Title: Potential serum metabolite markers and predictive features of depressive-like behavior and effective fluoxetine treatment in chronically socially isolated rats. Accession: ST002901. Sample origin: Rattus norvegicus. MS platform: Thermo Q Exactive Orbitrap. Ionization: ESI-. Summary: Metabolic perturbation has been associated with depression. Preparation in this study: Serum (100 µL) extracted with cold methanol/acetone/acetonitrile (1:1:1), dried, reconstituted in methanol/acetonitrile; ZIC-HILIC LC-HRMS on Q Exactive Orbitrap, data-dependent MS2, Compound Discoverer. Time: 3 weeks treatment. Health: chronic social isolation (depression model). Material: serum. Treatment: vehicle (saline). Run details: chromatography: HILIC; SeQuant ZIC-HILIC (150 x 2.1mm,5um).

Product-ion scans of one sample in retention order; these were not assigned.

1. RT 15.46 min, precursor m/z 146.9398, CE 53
      Mass     I(rel)
   61.9883       1000

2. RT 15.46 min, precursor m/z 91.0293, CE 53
      Mass     I(rel)
   57.4645        306
   65.5749        322
   84.3640        321
   84.8987        330
   91.0292       1000

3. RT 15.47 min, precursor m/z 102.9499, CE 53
      Mass     I(rel)
   54.9775        293
   57.0344        428
   59.0136       1000
   91.9750        325

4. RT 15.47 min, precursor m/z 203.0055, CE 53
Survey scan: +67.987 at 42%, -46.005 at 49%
      Mass     I(rel)
   55.4816        365
   60.4226        345
   62.2986        371
   78.2039        393
   83.0551        360
   85.4983        381
  129.0056       1000
  130.0668        465
  136.5232        396
  185.2993        431

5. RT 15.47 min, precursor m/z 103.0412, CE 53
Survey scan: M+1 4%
      Mass     I(rel)
   59.7924        780
   69.3652        945
   74.3985        917
   80.1637        909
   83.4452        968
   85.3319       1000

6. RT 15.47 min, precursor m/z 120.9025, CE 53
      Mass     I(rel)
   53.5424        943
   55.3811        909
   55.6053        736
   56.8278        820
   58.0866        778
   58.1910        844
   59.7981        847
   61.3361        814
   67.0336        907
  114.8313       1000

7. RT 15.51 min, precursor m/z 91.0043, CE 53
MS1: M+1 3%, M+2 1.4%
      Mass     I(rel)
   57.7388        820
   57.8944        747
   63.2066        733
   68.8655        780
   78.2432        794
   78.8018       1000
   81.1898        978

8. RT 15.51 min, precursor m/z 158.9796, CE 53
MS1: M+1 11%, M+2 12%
      Mass     I(rel)
   54.4615        261
   59.0137        494
   80.5962        302
  104.9874       1000
  106.2959        293
  123.7929        320
  132.9823        656

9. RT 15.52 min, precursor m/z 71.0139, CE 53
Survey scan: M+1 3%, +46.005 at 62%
      Mass     I(rel)
   70.7875       1000

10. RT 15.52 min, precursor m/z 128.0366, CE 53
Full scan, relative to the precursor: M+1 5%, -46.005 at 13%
      Mass     I(rel)
   52.5553       1000
   57.0468        891
   74.2293        867
   99.2466        958

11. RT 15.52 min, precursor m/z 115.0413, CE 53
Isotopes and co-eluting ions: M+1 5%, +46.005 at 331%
      Mass     I(rel)
   50.6067        669
   52.8706        668
   55.3516        875
   60.9866       1000
   75.3438        897

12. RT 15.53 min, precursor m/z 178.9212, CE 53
      Mass     I(rel)
   52.4964        674
   55.1864        737
   56.1882        745
   62.8659        760
   64.6432        936
   67.6435        698
  136.0528       1000
  144.4230        974

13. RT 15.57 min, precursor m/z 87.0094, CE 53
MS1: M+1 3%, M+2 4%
      Mass     I(rel)
   51.8427        202
   60.9676        242
   82.5403        284
   87.0095       1000

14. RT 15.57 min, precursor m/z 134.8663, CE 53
      Mass     I(rel)
   50.9877         79
   51.0593         72
   62.9640         85
   64.8910         84
   67.0071         80
   99.0853         90
  134.8667       1000

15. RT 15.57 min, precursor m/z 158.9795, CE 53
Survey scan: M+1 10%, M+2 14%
      Mass     I(rel)
   57.9756        707
   72.8951        567
  103.9909       1000
  115.0730        491

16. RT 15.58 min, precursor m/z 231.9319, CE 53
      Mass     I(rel)
   50.2346        776
   52.8705        709
   75.2646        791
  101.3484        855
  196.1622       1000

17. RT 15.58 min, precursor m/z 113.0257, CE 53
      Mass     I(rel)
   57.5487        169
   57.9785        174
   58.3257        169
   68.9957       1000
   73.2150        183
   74.1844        196

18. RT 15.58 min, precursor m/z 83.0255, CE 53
      Mass     I(rel)
   52.7629        313
   58.1464        359
   66.9624        381
   83.0254       1000

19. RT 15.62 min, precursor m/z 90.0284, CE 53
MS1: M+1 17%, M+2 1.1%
      Mass     I(rel)
   53.5792         49
   55.7965         53
   57.3724         50
   57.6806         55
   87.3190         60
   90.0285       1000

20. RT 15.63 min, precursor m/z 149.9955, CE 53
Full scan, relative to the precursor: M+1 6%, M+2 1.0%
      Mass     I(rel)
   52.2155        889
   66.0993        800
   71.0518        738
   96.3053        740
  149.9951       1000

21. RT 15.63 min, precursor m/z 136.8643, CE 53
      Mass     I(rel)
   66.0708        191
   90.0670        189
   90.9354        238
   91.9741        207
   93.0357       1000
  136.8642        912

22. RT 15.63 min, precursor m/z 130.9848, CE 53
      Mass     I(rel)
   53.9722        323
   85.0663        741
  101.0436        301
  102.9898       1000

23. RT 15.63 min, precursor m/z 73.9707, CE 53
      Mass     I(rel)
   51.3606        859
   70.3073       1000

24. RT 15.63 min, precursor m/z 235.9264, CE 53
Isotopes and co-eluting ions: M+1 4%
      Mass     I(rel)
   60.4082        696
   66.5722        728
   67.5034        676
   68.5727        601
   68.6286        776
   75.1686        783
   84.6131        748
   84.6351        706
  104.5027        809
  135.8890        727
  197.8894       1000

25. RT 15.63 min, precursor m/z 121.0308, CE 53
      Mass     I(rel)
   51.8017        157
   78.8159        171
   89.8939        201
  121.0309       1000

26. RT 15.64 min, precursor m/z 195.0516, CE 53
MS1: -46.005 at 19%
      Mass     I(rel)
   59.0263        910
   62.0079        845
   91.9735        930
  117.9267       1000

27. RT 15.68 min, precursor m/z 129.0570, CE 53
      Mass     I(rel)
   56.8993        314
   83.0925        342
   83.9994        391
   84.9438       1000

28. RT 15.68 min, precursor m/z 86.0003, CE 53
      Mass     I(rel)
   55.8319        311
   60.1037        248
   69.2068        288
   86.0004       1000

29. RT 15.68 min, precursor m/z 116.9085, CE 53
      Mass     I(rel)
   73.0297        342
   99.9267       1000
  108.4460        384

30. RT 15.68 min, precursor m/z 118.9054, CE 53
      Mass     I(rel)
   50.4813        710
   54.6113        765
   54.6141        862
   57.2163        864
   57.9402       1000
   61.2007        768
   82.2761        887

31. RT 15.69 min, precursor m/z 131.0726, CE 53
      Mass     I(rel)
   74.9940        494
   83.0261        536
   85.0665        623
   91.9742        543
  102.9900       1000

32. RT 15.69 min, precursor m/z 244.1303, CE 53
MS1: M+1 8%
      Mass     I(rel)
   50.9516        418
   99.9274        594
  200.1413       1000
  200.8089        482

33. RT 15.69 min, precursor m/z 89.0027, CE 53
      Mass     I(rel)
   71.0139       1000
   72.9932        180
   87.0095        691

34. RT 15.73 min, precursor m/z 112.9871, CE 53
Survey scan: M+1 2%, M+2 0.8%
      Mass     I(rel)
   52.0123        119
   57.5827        116
   68.9957       1000
   79.2988        161
   92.8548        145

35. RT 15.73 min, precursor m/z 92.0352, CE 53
      Mass     I(rel)
   50.6945        129
   59.9734        133
   60.3483        168
   68.2000        149
   70.5828        175
   71.9625        149
   74.2951        165
   84.5224        158
   92.0354       1000

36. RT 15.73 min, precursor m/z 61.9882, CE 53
      Mass     I(rel)
   61.9883       1000

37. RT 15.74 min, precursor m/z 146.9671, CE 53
      Mass     I(rel)
   61.9883       1000
   91.9725         60
   93.5098         45
  103.1016         45

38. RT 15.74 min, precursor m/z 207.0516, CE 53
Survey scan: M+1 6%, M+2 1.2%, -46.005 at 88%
      Mass     I(rel)
   66.1930        689
   66.4098        830
   73.9047        791
  104.3260        839
  129.1944        940
  167.4920       1000

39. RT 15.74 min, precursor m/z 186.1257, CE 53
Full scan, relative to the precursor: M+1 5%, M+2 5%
      Mass     I(rel)
   57.9756       1000
   66.0944        476
   67.9824        520
   76.9369        495
  168.1154        722
  186.1257        702

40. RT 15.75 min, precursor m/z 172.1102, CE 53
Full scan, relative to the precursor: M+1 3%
      Mass     I(rel)
   57.0457        195
   98.9470        223
   99.9268        295
  143.9087        272
  172.1101       1000

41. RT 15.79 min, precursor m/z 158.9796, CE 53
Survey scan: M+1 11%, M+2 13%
      Mass     I(rel)
   75.0856         73
   94.9998         69
   99.0342         75
  102.9897       1000
  107.0431         75
  130.9848        819
  131.9575         82

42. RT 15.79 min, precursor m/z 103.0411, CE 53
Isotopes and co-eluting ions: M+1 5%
      Mass     I(rel)
   57.0344        353
   59.0137       1000
   73.0295        518
  103.0411        736

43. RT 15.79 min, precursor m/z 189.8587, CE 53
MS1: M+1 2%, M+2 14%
      Mass     I(rel)
   61.9883       1000
   75.0582        119
   88.0346        124
   88.1171        122
  143.8662        842
  158.8858        119
  160.2109        123
  161.8772        413
  189.8605        146

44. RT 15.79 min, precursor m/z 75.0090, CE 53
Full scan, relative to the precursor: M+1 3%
      Mass     I(rel)
   75.0089       1000

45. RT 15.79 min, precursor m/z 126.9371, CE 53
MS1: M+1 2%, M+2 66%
      Mass     I(rel)
   63.3282        219
   64.0546        179
   64.3962        170
   82.9465       1000
  104.8897        224

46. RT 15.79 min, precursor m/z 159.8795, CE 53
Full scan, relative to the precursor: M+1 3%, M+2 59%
      Mass     I(rel)
   72.0485        478
   76.8769        511
  145.8846        542
  159.8798       1000

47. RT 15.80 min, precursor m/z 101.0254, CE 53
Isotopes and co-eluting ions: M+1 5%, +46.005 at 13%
      Mass     I(rel)
   53.8241        658
   56.8658        684
   60.0539        821
   62.3216        735
   67.9114        763
   73.0295       1000
   77.1723        849
   84.4598        730
   88.6300        869

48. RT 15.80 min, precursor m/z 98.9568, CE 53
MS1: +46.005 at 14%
      Mass     I(rel)
   55.9283         24
   81.9536        339
   98.9569       1000

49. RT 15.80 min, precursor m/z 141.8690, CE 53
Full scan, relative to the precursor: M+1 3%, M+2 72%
      Mass     I(rel)
   50.0563        758
   53.5146        769
   60.3425        782
   71.2487        814
   72.1097        947
  123.7327       1000

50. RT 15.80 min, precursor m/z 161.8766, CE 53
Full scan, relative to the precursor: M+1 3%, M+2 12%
      Mass     I(rel)
   59.1675        694
   68.2433        685
   70.2822        655
   91.9742       1000
   95.8184        766
  149.6176        772
  152.8365        917
  161.8768        933

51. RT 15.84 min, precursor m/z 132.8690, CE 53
      Mass     I(rel)
   62.0370        100
   74.1082        112
   80.9755        135
  103.1057        120
  122.0816        151
  132.8691       1000

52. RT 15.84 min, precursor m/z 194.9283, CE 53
      Mass     I(rel)
   64.6419         43
   75.0091         52
   78.8413         45
   79.9579         75
   96.9611       1000
  104.5796         44
  106.8096         53
  112.4496         49

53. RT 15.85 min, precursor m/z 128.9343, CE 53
      Mass     I(rel)
   84.9438       1000

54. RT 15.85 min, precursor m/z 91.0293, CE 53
      Mass     I(rel)
   91.0295       1000

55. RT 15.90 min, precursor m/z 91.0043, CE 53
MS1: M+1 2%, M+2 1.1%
      Mass     I(rel)
   51.7790        759
   54.7936        866
   60.6285        832
   63.8191       1000
   77.2452        945

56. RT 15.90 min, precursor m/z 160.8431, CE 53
      Mass     I(rel)
   67.0360         38
   67.9809         38
   73.0297         87
  160.8433       1000

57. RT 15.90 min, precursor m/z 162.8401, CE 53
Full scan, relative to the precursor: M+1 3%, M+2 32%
      Mass     I(rel)
   50.6599         29
   65.5698         31
   90.1253         37
   99.4551         35
  118.5370         33
  132.5926         43
  162.8403       1000

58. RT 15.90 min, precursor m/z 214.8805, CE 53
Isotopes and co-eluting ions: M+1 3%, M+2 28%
      Mass     I(rel)
   60.1401        539
   61.6610        445
   61.9883        679
   69.3545        507
   71.6333        521
   73.3863        472
   83.7238        619
   93.6137        543
   94.4293        502
  110.4782        543
  110.8528        514
  122.8956       1000
  125.3023        565
  205.3341        635

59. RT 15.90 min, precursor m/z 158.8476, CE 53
      Mass     I(rel)
   64.0063        161
  102.9900       1000
  130.9849        905
  158.8482        197

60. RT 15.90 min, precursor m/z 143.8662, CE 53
      Mass     I(rel)
   53.7526        729
   53.7564        687
   71.8852        835
   81.4981       1000

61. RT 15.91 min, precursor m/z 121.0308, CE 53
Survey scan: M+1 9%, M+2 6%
      Mass     I(rel)
   55.2425        406
   57.3642        461
   66.0350        565
   94.0306       1000
  108.0755        520

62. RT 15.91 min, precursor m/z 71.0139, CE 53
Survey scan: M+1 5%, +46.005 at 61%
      Mass     I(rel)
   59.6317        691
   71.0140       1000

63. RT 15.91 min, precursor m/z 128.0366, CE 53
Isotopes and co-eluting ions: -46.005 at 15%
      Mass     I(rel)
   50.1292        757
   71.1144        735
   82.0111        751
   85.7900        870
   89.8842       1000

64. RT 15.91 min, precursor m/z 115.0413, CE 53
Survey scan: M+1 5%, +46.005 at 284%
      Mass     I(rel)
   50.8868        701
   53.1089        709
   56.7069        900
   82.0232        863
   99.9837       1000

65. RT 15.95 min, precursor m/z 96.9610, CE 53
      Mass     I(rel)
   79.9577        295
   96.9611       1000

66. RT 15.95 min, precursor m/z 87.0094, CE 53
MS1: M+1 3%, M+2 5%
      Mass     I(rel)
   51.1443        299
   57.0161        309
   59.0220        329
   65.7899        273
   65.8755        265
   76.4900        317
   83.3481        262
   87.0093       1000

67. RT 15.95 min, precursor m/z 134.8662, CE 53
      Mass     I(rel)
   60.0626         78
   75.0089        199
   89.0249        105
  134.8664       1000

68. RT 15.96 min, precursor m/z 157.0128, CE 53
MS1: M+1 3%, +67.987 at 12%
      Mass     I(rel)
   63.0882        416
   63.0930        376
   89.0250       1000
  123.0778        401

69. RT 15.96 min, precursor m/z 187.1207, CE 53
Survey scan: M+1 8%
      Mass     I(rel)
   51.3894        277
   51.4782        292
   55.3833        333
   91.9773        413
  115.0221        647
  123.7315        443
  145.0997       1000

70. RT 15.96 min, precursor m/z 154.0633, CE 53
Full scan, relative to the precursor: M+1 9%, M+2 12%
      Mass     I(rel)
   91.9758        581
   93.0465        717
   93.0631        448
  154.0635       1000

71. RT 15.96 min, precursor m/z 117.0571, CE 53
      Mass     I(rel)
   71.0504        428
   73.0298        477
   99.9268       1000
  117.0571        398

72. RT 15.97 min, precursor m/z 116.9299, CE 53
      Mass     I(rel)
   53.8166        256
   54.5320        261
   57.4384        253
   57.5036        234
   58.4699        297
   59.1603        267
   64.7773        365
   73.0296        391
   82.5184        266
   86.7660        309
   91.2572        272
   99.9267        990
  116.9300       1000

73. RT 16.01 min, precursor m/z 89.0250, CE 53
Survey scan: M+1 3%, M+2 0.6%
      Mass     I(rel)
   71.0140         32
   87.0094         16
   89.0251       1000

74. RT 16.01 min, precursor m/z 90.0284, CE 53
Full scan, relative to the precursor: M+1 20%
      Mass     I(rel)
   55.3936         54
   78.9608         52
   90.0286       1000

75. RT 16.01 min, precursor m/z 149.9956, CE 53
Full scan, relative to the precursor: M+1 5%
      Mass     I(rel)
  149.9956       1000

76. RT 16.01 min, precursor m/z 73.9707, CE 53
      Mass     I(rel)
   52.9445       1000
   56.4280        857

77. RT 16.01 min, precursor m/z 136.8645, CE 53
      Mass     I(rel)
   63.9016        193
   93.0355       1000
  119.8408        256
  131.9719        245
  136.8640        700

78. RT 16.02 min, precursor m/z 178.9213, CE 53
      Mass     I(rel)
   50.0244        577
   55.8697        647
   56.5506        688
   57.6747        724
   57.9755       1000
   58.2757        788
   58.3466        737
   93.4242        761
  101.2156        889

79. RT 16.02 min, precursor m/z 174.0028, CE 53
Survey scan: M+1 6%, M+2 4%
      Mass     I(rel)
   61.9882       1000
  126.1246        117
  136.9028        121
  153.8713        145

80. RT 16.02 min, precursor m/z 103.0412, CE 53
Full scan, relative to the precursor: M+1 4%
      Mass     I(rel)
   69.4530        787
   81.4778        945
   90.1665        912
   94.2207       1000

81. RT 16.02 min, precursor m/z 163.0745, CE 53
      Mass     I(rel)
   75.9988        434
   86.0463        544
  100.0578       1000
  140.8352        454
  163.0745        651

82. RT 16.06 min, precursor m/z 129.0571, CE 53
      Mass     I(rel)
   66.3091        460
   73.1614        486
   81.4081        491
   83.9021        481
   84.9437       1000
   94.4825        653
  119.3082        647

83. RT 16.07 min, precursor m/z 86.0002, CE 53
      Mass     I(rel)
   54.2256        203
   58.3233        225
   62.1567        219
   67.5952        242
   71.2752        245
   86.0003       1000

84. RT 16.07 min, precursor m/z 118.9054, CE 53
      Mass     I(rel)
   59.0585        838
   60.1808        849
   65.7128       1000
   87.9570        788
   89.3709        931

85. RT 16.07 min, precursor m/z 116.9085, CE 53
      Mass     I(rel)
   71.0503        533
   73.0296        726
   99.9267       1000

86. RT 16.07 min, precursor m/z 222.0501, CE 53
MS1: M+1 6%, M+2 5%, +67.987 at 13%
      Mass     I(rel)
   81.0461        339
   84.9936        155
   93.0467        542
  120.9754        164
  137.0370        248
  154.0636       1000
  200.7897        151

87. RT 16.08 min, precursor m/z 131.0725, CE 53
      Mass     I(rel)
   51.7137        567
   52.1510        637
   85.0663        911
   87.2392        725
   89.0680        781
   89.5364        703
  101.7118        665
  102.9900       1000
  107.8393        693

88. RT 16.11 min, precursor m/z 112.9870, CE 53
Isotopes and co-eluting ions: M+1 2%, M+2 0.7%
      Mass     I(rel)
   58.4027        101
   60.4258        113
   62.1980        104
   68.9958       1000
   75.4675        119
  108.2877        127

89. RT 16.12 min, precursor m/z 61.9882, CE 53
      Mass     I(rel)
   61.9883       1000

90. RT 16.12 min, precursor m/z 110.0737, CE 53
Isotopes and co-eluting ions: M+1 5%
      Mass     I(rel)
   60.0577        129
   80.0384        505
   81.0462        228
   91.9733        180
  110.0738       1000

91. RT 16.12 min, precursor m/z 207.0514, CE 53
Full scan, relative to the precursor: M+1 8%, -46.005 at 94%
      Mass     I(rel)
   81.0352        825
   97.0110        853
  111.8778       1000
  138.0495        917
